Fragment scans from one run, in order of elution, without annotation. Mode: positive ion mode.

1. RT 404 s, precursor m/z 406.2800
97.065(7)
99.044(5)
99.080(5)
113.059(7)
121.101(5)
123.080(5)
123.117(5)
206.118(9)
220.107(6)
304.165(100)
322.176(54)
360.124(14)
360.228(21)
361.127(37)
361.230(26)
378.334(46)
388.257(9)
389.122(21)

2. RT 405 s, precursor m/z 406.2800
99.087(5)
113.153(4)
127.073(5)
157.123(4)
304.287(100)
304.890(11)
306.382(4)
343.316(17)
348.416(4)
360.433(40)
361.359(59)
388.428(44)
389.431(29)

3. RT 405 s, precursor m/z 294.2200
116.123(6)
164.184(4)
168.171(5)
209.179(16)
210.226(36)
211.232(5)
220.234(7)
237.201(6)
238.259(9)
249.239(7)
252.290(5)
258.267(25)
262.316(12)
276.265(100)

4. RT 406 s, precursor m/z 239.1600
115.113(18)
124.103(10)
129.108(19)
153.064(9)
161.164(22)
163.204(100)
164.202(13)
165.190(43)
166.176(15)
178.200(11)
179.207(39)
183.227(31)
193.178(62)
195.244(13)
209.154(15)
211.186(11)
219.240(13)
222.256(33)

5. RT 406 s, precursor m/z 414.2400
229.190(5)
312.389(11)
313.347(24)
326.338(4)
333.378(5)
351.370(18)
353.421(4)
354.374(5)
368.398(27)
369.354(23)
382.417(4)
395.476(10)
396.474(25)
397.409(100)

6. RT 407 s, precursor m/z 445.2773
195.151(13)
197.166(13)
239.296(19)
255.243(29)
269.201(13)
295.316(34)
313.301(16)
329.306(45)
357.338(21)
371.373(19)
382.446(36)
385.400(25)
387.334(23)
400.374(34)
413.275(37)
415.337(14)
427.383(64)
429.255(100)

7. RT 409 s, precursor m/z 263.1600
113.060(4)
121.028(4)
135.080(3)
149.060(73)
173.096(4)
175.111(6)
179.107(3)
189.091(19)
189.127(7)
201.127(25)
203.106(5)
217.122(8)
217.159(7)
227.143(5)
235.133(8)
245.117(9)
245.153(11)
263.164(100)

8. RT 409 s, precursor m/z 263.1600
123.133(5)
141.123(4)
149.103(42)
175.159(4)
187.242(5)
189.158(19)
201.233(23)
207.179(5)
217.265(15)
235.258(24)
245.249(100)
246.236(5)

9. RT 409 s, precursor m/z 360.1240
193.097(1)
259.144(1)
276.066(11)
276.170(5)
277.050(9)
277.154(5)
286.051(2)
286.155(4)
318.185(1)
318.217(2)
324.144(1)
342.113(1)
342.217(9)
360.124(100)

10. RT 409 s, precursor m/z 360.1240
276.238(15)
277.198(40)
283.355(4)
286.317(8)
297.133(22)
314.329(4)
315.335(16)
316.348(12)
318.322(5)
325.243(6)
341.299(5)
342.346(100)
343.328(26)

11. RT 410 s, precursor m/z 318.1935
107.049(43)
111.080(54)
113.060(100)
125.095(32)
226.216(54)
234.123(85)
235.108(33)
262.117(66)
275.176(55)
300.158(47)
301.144(34)

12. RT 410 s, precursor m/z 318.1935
113.044(22)
125.094(6)
127.155(9)
128.147(4)
153.197(6)
169.147(10)
171.138(100)
171.978(10)
236.269(5)
237.255(38)
237.890(8)
299.306(6)
300.369(32)
301.335(39)

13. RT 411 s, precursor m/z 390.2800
99.113(5)
113.061(5)
123.144(13)
151.136(6)
169.164(44)
209.245(8)
288.339(7)
289.291(6)
306.305(13)
308.333(5)
318.348(5)
327.352(19)
333.354(6)
334.321(9)
345.349(21)
371.409(9)
372.395(100)
373.349(20)

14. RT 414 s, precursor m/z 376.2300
99.116(9)
123.156(7)
191.150(13)
209.190(84)
277.282(78)
293.341(9)
295.281(14)
313.296(36)
318.387(14)
325.359(9)
329.391(11)
330.390(9)
331.382(16)
340.379(7)
341.376(13)
357.440(14)
358.347(100)
359.307(51)

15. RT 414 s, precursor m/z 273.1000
185.217(4)
203.124(19)
213.139(100)
213.775(15)
215.188(14)
217.234(6)
245.255(13)
255.319(59)

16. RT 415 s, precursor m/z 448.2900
97.065(11)
99.044(5)
100.112(6)
111.044(5)
111.081(5)
113.060(4)
115.075(4)
119.049(100)
129.055(7)
137.060(5)
147.065(5)
265.107(23)
283.117(47)
402.239(11)
403.241(55)

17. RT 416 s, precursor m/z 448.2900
283.269(100)
284.107(5)
385.335(18)
403.397(93)
430.475(16)

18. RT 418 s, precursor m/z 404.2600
99.069(6)
113.145(11)
237.255(4)
302.368(7)
323.371(7)
325.346(24)
330.396(5)
336.399(8)
341.375(30)
359.397(43)
369.397(6)
386.405(52)
387.374(100)

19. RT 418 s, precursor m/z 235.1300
113.141(100)
175.223(9)
177.224(8)
179.200(5)
189.199(12)
207.237(4)
217.268(83)

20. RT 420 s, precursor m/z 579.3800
123.104(8)
181.129(9)
215.098(19)
239.238(7)
255.287(9)
273.250(18)
408.445(18)
409.461(6)
445.495(7)
467.497(9)
485.502(19)
503.409(100)
519.544(11)
520.764(10)
521.525(68)
547.520(29)
560.636(8)
561.594(27)

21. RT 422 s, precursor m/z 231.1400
109.128(32)
135.059(39)
157.136(4)
175.190(75)
175.995(8)
187.218(49)
187.975(6)
189.243(53)
201.200(9)
203.231(100)
204.055(4)

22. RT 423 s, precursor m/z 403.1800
123.067(8)
169.141(9)
265.284(9)
266.302(8)
283.302(16)
318.386(11)
329.386(11)
343.383(8)
347.421(11)
356.149(8)
357.413(34)
358.396(40)
367.444(11)
368.362(7)
371.404(14)
384.447(26)
385.385(100)
386.321(39)

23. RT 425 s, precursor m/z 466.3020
123.102(10)
308.376(6)
318.373(6)
379.404(9)
402.296(6)
403.391(19)
406.391(9)
407.502(11)
408.386(97)
409.375(8)
418.427(6)
420.443(33)
421.437(71)
430.515(6)
431.377(6)
434.463(8)
448.433(100)
449.370(20)

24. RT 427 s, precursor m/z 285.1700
119.125(5)
121.135(4)
123.158(7)
163.179(4)
167.116(10)
187.093(9)
210.224(16)
211.269(6)
225.223(11)
227.233(5)
229.217(16)
243.225(7)
249.226(10)
253.311(5)
257.318(6)
266.256(15)
267.254(100)
268.290(16)

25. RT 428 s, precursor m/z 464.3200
283.216(26)
352.393(9)
362.268(8)
383.423(10)
387.370(8)
388.421(60)
401.355(52)
404.444(8)
406.390(18)
416.296(12)
418.429(11)
419.361(69)
428.355(17)
429.454(7)
432.395(14)
445.540(12)
446.414(100)
447.373(23)

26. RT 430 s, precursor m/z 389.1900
105.129(100)
127.068(13)
128.107(7)
264.273(12)
265.235(21)
267.292(10)
281.302(9)
282.247(36)
283.226(44)
287.325(6)
325.400(9)
326.392(11)
332.656(7)
333.353(45)
344.402(9)
371.369(37)
372.403(6)

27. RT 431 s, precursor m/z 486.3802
138.137(22)
210.238(100)
210.848(14)
387.341(20)
423.414(5)
428.385(8)
468.470(11)
469.437(5)

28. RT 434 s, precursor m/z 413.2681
312.686(8)
326.284(23)
349.337(5)
350.358(6)
353.363(9)
355.377(6)
367.407(7)
368.305(100)
394.420(14)
395.373(32)
396.254(27)

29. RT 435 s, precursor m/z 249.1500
113.080(5)
127.059(7)
132.167(4)
135.046(6)
149.129(6)
175.169(8)
179.115(9)
187.198(6)
189.177(9)
191.181(7)
203.196(57)
207.183(6)
213.204(4)
231.225(100)

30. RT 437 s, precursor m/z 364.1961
149.060(14)
157.049(26)
185.044(12)
203.092(14)
213.077(13)
277.192(19)
279.068(15)
280.062(45)
280.166(14)
281.044(53)
289.173(15)
292.200(11)
293.204(47)
318.181(100)
319.202(45)
336.191(38)
345.234(34)
346.239(13)

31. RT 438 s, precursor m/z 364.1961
273.261(4)
280.347(5)
319.229(100)
346.326(9)

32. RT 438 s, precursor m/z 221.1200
99.044(3)
121.065(10)
135.080(5)
147.080(3)
149.060(12)
149.096(10)
151.075(6)
163.112(4)
165.054(5)
165.091(6)
175.112(8)
177.091(7)
179.070(5)
179.107(3)
193.086(57)
203.107(37)
203.143(3)
221.117(100)

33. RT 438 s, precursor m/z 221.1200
99.071(8)
149.128(19)
151.103(6)
161.193(6)
163.191(9)
165.209(9)
175.210(15)
177.168(13)
179.112(12)
193.165(27)
203.169(100)
204.209(4)

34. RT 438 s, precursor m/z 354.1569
123.161(5)
164.214(10)
175.180(6)
181.153(4)
270.299(5)
279.301(4)
280.326(7)
296.369(17)
312.276(4)
318.314(11)
319.398(7)
336.373(100)
337.322(33)

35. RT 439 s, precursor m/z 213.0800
153.187(13)
167.151(57)
185.133(100)
185.868(7)
195.238(46)

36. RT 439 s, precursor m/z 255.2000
154.120(12)
195.200(19)
209.245(4)
237.251(100)

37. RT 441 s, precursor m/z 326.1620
154.203(7)
180.167(10)
198.213(5)
228.261(18)
242.282(7)
243.160(78)
252.206(6)
253.296(5)
266.247(14)
281.345(14)
284.221(26)
290.302(9)
291.289(11)
294.298(11)
296.315(9)
308.318(100)
309.371(15)
311.380(12)

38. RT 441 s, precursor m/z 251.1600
113.064(4)
123.120(34)
129.074(6)
149.110(5)
167.102(9)
175.229(6)
187.177(6)
191.197(15)
193.173(7)
195.174(8)
205.082(10)
209.164(6)
215.222(13)
233.229(100)

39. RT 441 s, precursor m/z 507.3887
376.437(29)
443.663(10)
444.502(100)
462.449(41)

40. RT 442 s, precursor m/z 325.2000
137.044(9)
181.137(6)
243.197(26)
269.289(5)
283.164(7)
307.356(100)
308.365(5)
309.246(8)

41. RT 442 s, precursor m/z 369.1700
105.143(100)
119.101(5)
185.230(4)
233.227(7)
249.239(19)
263.250(8)

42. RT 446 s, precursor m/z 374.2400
123.159(5)
290.279(13)
291.250(19)
292.328(35)
293.339(6)
300.331(6)
311.286(35)
313.374(5)
315.377(7)
316.395(4)
318.305(100)
328.351(14)
329.313(66)
332.341(17)
339.323(8)
355.406(14)
356.369(56)
357.321(18)

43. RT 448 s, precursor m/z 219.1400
149.172(19)
159.173(5)
163.103(20)
175.168(11)
177.168(21)
191.207(19)
201.228(100)
201.897(15)

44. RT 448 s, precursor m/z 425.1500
278.348(76)
279.297(43)
289.177(28)
308.379(22)
309.350(51)
323.386(18)
324.371(9)
326.395(17)
351.350(25)
365.393(23)
367.380(8)
379.405(28)
380.399(36)
393.396(12)
395.468(16)
406.461(25)
407.429(100)
408.406(20)

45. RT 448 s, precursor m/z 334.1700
250.118(100)
306.181(9)

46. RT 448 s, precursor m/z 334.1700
250.172(100)
251.156(14)
306.247(18)
316.293(18)

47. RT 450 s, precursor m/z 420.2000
220.132(5)
374.243(30)
375.247(100)

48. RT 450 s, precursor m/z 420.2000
318.366(5)
374.387(72)
375.360(100)
376.339(5)
402.413(15)
403.347(36)

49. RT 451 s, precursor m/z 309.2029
139.085(6)
140.148(6)
153.195(5)
177.202(5)
207.255(7)
209.234(6)
225.233(12)
233.285(7)
235.250(10)
239.285(15)
251.297(15)
253.290(7)
263.331(16)
273.301(12)
277.295(21)
291.269(100)
292.306(6)

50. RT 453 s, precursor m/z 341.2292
123.094(5)
239.179(9)
240.131(11)
253.278(16)
277.254(11)
281.271(7)
295.266(11)
305.235(31)
309.238(100)
323.304(68)

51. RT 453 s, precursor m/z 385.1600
119.119(9)
249.240(100)
265.234(5)
325.365(5)
367.331(65)
368.425(4)

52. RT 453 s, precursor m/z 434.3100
105.070(100)
106.073(58)
107.077(13)
115.075(52)
121.065(28)
122.068(16)
129.054(7)
143.070(18)
147.065(7)
268.125(6)
292.202(54)
374.243(7)
389.186(9)
392.255(8)
416.289(4)

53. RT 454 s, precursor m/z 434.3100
292.301(7)
371.400(5)
388.318(17)
389.305(100)
392.379(18)
416.413(9)

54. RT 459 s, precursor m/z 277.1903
123.080(1)
137.096(1)
149.023(2)
149.060(6)
189.091(1)
203.118(1)
217.085(1)
217.122(1)
231.138(1)
233.151(1)
245.151(18)
259.132(2)
259.204(1)
277.193(100)

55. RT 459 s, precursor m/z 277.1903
123.152(5)
149.110(16)
155.144(7)
189.205(5)
201.211(5)
203.147(12)
205.156(8)
217.242(22)
221.217(6)
231.251(9)
245.254(70)
246.000(6)
249.201(7)
259.278(100)
260.261(8)

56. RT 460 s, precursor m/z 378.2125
101.061(6)
125.079(5)
139.164(5)
248.279(13)
277.349(100)
294.336(13)
304.381(10)
314.705(6)
318.309(10)
346.411(9)
359.375(11)
360.420(95)
361.328(22)

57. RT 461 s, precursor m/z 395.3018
277.286(23)
311.296(4)
335.302(9)
337.329(7)
349.378(8)
350.304(100)
350.997(7)
359.361(6)
363.364(8)
376.403(7)
377.395(45)
378.361(33)

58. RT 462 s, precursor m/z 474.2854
281.232(7)
341.365(11)
342.362(5)
362.410(7)
369.316(4)
374.405(7)
387.305(100)
393.421(4)
399.448(9)
400.432(4)
411.429(9)
413.460(17)
414.440(9)
429.409(8)
439.435(5)
455.421(6)
456.444(14)
457.411(8)

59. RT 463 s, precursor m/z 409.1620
308.317(100)
309.332(55)
363.407(8)
364.314(28)
390.372(25)
391.385(29)

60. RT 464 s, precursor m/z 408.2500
308.327(100)
309.065(4)
362.345(5)
363.307(6)
390.394(26)
391.405(6)

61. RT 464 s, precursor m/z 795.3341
409.317(100)
447.332(10)
565.508(13)
627.466(12)
640.838(10)
649.762(10)
656.687(10)
659.520(11)
665.568(13)
675.537(19)
697.929(9)
701.694(10)
714.642(10)
735.349(13)
759.627(10)
763.752(18)
765.490(13)
777.740(41)

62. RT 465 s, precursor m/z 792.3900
103.039(13)
106.916(4)
133.086(12)
171.138(24)
227.164(100)
241.179(8)
253.180(6)

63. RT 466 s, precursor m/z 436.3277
277.315(95)
334.269(7)
335.373(11)
373.414(11)
376.351(6)
377.426(5)
378.388(42)
390.418(23)
391.370(100)
404.395(8)
418.431(49)
419.365(44)

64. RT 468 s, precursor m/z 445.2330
217.092(26)
275.305(13)
293.088(23)
329.272(18)
381.450(20)
385.380(38)
386.293(19)
387.333(33)
388.321(45)
400.440(100)
403.437(13)
408.709(32)
413.400(19)
426.395(27)
428.412(34)
429.316(41)
435.835(32)
437.254(34)

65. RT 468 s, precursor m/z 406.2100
140.143(4)
220.108(6)
221.128(9)
222.123(6)
304.166(60)
306.181(41)
322.178(51)
322.212(100)
360.124(16)
361.127(50)
388.259(91)

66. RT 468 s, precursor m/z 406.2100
304.318(35)
306.310(10)
322.321(7)
360.250(10)
361.267(18)
387.420(4)
388.392(100)
389.322(23)

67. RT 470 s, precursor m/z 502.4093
116.060(17)
140.164(91)
348.383(22)
363.414(99)
389.410(100)
390.247(8)
400.395(11)
428.443(7)
430.486(8)
439.288(21)
442.335(11)
443.226(6)
444.442(8)
457.302(9)
467.400(6)
484.457(23)
485.429(12)
487.567(12)

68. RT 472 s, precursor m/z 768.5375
273.271(22)
393.458(100)
433.504(27)
476.524(51)
538.673(30)
578.041(25)
583.745(27)
615.865(29)
666.034(29)
668.739(23)
680.349(21)
683.775(28)
687.901(48)
728.089(27)
733.906(29)
738.688(27)
750.739(66)
751.741(86)

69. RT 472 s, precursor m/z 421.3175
376.488(70)
377.417(100)
378.152(11)

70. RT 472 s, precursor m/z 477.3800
365.402(25)
376.457(100)
377.450(63)
378.458(20)
432.396(18)

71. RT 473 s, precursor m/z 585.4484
153.180(5)
210.234(100)
210.862(12)

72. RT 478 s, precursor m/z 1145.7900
216.841(25)
371.701(33)
375.323(26)
428.199(24)
444.300(43)
600.475(31)
637.457(25)
652.069(35)
664.970(25)
853.012(26)
886.449(30)
896.391(27)
993.440(37)
1010.420(83)
1034.412(26)
1052.532(25)
1102.747(100)
1138.092(92)

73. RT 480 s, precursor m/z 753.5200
376.425(50)
377.433(100)
378.440(64)

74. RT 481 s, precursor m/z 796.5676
237.231(23)
341.018(28)
355.410(32)
357.336(27)
411.169(29)
421.394(24)
422.356(26)
519.349(28)
550.525(31)
592.611(33)
679.508(25)
693.532(36)
733.955(37)
745.647(33)
763.853(74)
765.820(100)
779.478(99)
780.518(58)

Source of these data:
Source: Homo sapiens
Instrument: LTQ Orbitrap Velos
Material: primary human airway epithelial cells
Method: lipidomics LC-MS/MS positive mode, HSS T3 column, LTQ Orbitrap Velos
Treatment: icMERS-CoV infection
Time: 24 h
Data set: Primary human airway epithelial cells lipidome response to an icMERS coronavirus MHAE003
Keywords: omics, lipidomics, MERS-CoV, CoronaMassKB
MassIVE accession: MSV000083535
